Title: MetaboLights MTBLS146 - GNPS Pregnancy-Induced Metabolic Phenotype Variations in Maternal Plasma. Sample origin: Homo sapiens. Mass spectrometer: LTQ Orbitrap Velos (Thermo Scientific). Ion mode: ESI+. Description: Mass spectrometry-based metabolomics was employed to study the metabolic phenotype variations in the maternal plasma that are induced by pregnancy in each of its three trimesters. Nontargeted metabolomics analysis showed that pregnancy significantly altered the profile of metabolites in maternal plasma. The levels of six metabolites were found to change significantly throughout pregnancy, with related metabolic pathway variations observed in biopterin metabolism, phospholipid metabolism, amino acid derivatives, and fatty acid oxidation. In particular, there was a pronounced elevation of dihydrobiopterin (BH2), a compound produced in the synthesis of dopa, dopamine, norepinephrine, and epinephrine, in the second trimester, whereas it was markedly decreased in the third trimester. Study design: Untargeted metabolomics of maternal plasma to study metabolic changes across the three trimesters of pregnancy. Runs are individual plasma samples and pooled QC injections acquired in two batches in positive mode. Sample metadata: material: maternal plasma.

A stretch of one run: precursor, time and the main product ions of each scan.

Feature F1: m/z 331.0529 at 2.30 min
strong (>30%): 287.129
medium (5-30%): 225.090 269.084
weak (<5%): 207.001 243.185 251.176 271.061 273.165

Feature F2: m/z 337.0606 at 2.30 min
strong (>30%): 203.125 204.052 217.113 247.152 279.141
medium (5-30%): 132.060 138.104 146.083 175.106 221.095 233.117 275.151 291.134 293.178
weak (<5%): 160.086 178.127 189.091 190.062 205.018 213.073 229.093 231.148 235.153 248.137 249.184 261.134 277.145 278.192 280.057 319.250

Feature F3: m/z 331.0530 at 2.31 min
strong (>30%): 287.156
medium (5-30%): 225.092 269.121
weak (<5%): 207.110 243.172 251.167 271.057 273.051

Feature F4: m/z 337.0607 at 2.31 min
strong (>30%): 203.116 204.048 217.097 247.128 279.169
medium (5-30%): 132.043 138.110 146.080 175.095 221.099 233.129 275.166 291.137 293.162
weak (<5%): 160.089 178.064 187.177 189.117 190.078 191.169 205.033 213.108 218.102 229.192 231.197 235.130 248.109 249.182 261.108 277.145 278.156 280.211 319.140

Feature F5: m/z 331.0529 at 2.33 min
strong (>30%): 287.151
medium (5-30%): 225.098 269.120
weak (<5%): 207.094 243.093 251.166 271.069

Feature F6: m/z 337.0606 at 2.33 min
strong (>30%): 203.104 204.010 217.083 247.129 279.140
medium (5-30%): 132.037 138.181 175.095 221.100 233.092 275.175 291.123 293.139
weak (<5%): 146.091 160.107 178.033 189.082 190.100 204.994 213.163 218.073 229.147 231.221 235.103 248.109 261.097 277.093 278.181 319.181

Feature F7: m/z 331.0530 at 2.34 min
strong (>30%): 287.145
medium (5-30%): 225.102 269.134
weak (<5%): 207.162 243.203 271.105 273.175 313.297

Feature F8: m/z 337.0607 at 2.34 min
strong (>30%): 203.115 204.039 217.115 247.128 279.150
medium (5-30%): 132.045 175.103 221.091 233.098 275.122 291.109 293.154
weak (<5%): 146.073 160.100 178.044 189.086 190.038 191.190 205.101 213.096 229.184 231.245 235.133 248.107 249.234 261.137 277.090 278.180 280.171 319.141

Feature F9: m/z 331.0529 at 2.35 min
strong (>30%): 287.121
medium (5-30%): 225.106 269.099
weak (<5%): 207.107 243.068 251.163 271.151 273.124

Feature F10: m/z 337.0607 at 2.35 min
strong (>30%): 203.068 204.009 217.057 247.101 279.107
medium (5-30%): 132.034 138.084 175.044 221.078 233.070 275.089 291.091 293.109
weak (<5%): 145.996 147.081 160.053 178.031 187.036 189.069 190.041 191.189 205.030 213.075 229.066 235.098 248.056 261.152 277.092 278.180 280.114 319.106

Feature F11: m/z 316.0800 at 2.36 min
strong (>30%): 138.158 239.143 253.153 256.258 271.129
medium (5-30%): 136.158 154.109 156.125 163.144 168.134 183.071 195.082 207.119 211.106 213.128 225.138 240.158 255.193 258.119
weak (<5%): 139.114 165.152 166.197 167.180 193.109 196.188 197.096 199.165 209.210 212.113 254.043 258.792 269.098 272.111 297.150

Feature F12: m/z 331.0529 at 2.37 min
strong (>30%): 287.136
medium (5-30%): 225.071 269.087
weak (<5%): 207.016 243.162 251.138 271.060 273.076 313.317

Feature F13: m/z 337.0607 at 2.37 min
strong (>30%): 203.083 204.029 217.103 247.120 279.126
medium (5-30%): 132.051 138.100 175.077 221.088 233.098 275.205 291.111 293.136
weak (<5%): 146.077 160.089 174.003 178.058 189.119 190.058 191.198 205.110 213.110 229.059 235.123 248.105 249.204 261.196 277.148 278.157 280.096 319.137

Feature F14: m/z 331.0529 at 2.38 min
strong (>30%): 287.168
medium (5-30%): 225.111 269.122
weak (<5%): 198.121 207.102 243.161 269.829 271.095 313.356

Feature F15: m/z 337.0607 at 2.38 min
strong (>30%): 203.104 204.019 217.091 247.103 279.147
medium (5-30%): 132.039 138.069 175.078 221.082 233.089 275.142 291.098 293.151
weak (<5%): 146.112 160.089 174.017 178.035 187.028 189.106 205.021 213.097 218.030 229.125 231.233 235.109 248.077 249.181 261.103 277.110 278.110 280.088 319.152

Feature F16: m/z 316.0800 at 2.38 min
strong (>30%): 211.124 239.163 253.209 271.146
medium (5-30%): 154.151 156.163 168.205 181.211 183.085 195.137 207.139 213.177 225.169 240.154 255.222 258.163
weak (<5%): 165.190 197.098 199.138 212.133 254.260 269.118 272.248 297.151

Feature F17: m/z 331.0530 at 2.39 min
strong (>30%): 287.146
medium (5-30%): 225.057 269.102
weak (<5%): 207.097 243.145 251.215 271.180 273.205 288.020 313.378

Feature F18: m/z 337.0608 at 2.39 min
strong (>30%): 203.097 204.015 217.066 247.082 279.111
medium (5-30%): 132.016 138.061 175.066 178.031 221.077 233.070 275.115 291.121 293.142
weak (<5%): 146.056 160.081 189.086 190.062 191.148 205.028 213.080 229.122 231.177 235.090 248.102 249.095 261.104 277.122 278.306 319.100

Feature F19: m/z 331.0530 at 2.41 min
strong (>30%): 287.135
medium (5-30%): 225.038 269.073
weak (<5%): 207.011 227.066 243.025 251.148 271.132 273.152 313.381

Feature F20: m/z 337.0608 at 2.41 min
strong (>30%): 203.114 204.057 217.114 247.126 279.149
medium (5-30%): 132.082 138.089 175.109 221.103 233.143 275.156 291.142 293.156
weak (<5%): 146.061 160.098 174.110 178.059 187.114 189.102 190.128 191.230 205.016 213.133 229.207 231.141 235.112 248.116 261.091 277.154 278.143 280.212 319.119

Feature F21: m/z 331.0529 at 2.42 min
strong (>30%): 287.161
medium (5-30%): 225.096 269.131
weak (<5%): 207.051 227.123 243.153 251.124 271.117 273.164 287.824 313.227

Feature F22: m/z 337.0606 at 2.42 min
strong (>30%): 203.072 203.997 217.068 247.095 279.140
medium (5-30%): 132.041 138.163 175.068 221.068 233.053 275.087 291.102 293.133
weak (<5%): 146.067 160.144 178.027 189.083 190.002 191.107 205.108 213.186 229.153 235.125 248.097 249.172 261.184 277.075 278.099 280.075 319.125

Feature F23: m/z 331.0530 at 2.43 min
strong (>30%): 287.101
medium (5-30%): 225.087 269.131
weak (<5%): 243.159 251.105 271.029 273.108 313.369

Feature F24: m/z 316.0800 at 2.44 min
strong (>30%): 211.147 239.180 253.228 271.177
medium (5-30%): 154.178 156.178 168.153 183.121 195.147 207.167 213.160 225.188 240.187 255.273 258.160
weak (<5%): 166.210 195.983 197.117 199.137 209.179 212.146 254.241 269.150 272.253 297.152

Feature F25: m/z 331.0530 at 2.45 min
strong (>30%): 287.104
medium (5-30%): 225.046 269.099
weak (<5%): 207.089 243.125 251.115 271.090 273.089 313.297

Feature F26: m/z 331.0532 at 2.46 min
strong (>30%): 287.116
medium (5-30%): 225.096 269.102
weak (<5%): 207.081 243.139 251.209 271.097 273.147 313.280

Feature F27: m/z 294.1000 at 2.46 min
strong (>30%): 160.085 161.045
medium (5-30%): 132.107 133.077 247.116 248.154

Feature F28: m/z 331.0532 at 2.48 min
strong (>30%): 287.126
medium (5-30%): 225.079 269.114
weak (<5%): 243.216 251.096 271.099

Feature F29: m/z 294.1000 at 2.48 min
strong (>30%): 160.102 161.074
medium (5-30%): 132.116 133.104 247.113 248.162

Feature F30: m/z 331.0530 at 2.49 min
strong (>30%): 287.126
medium (5-30%): 225.088 269.117
weak (<5%): 206.989 227.108 243.258 251.126 271.124 273.107 313.389
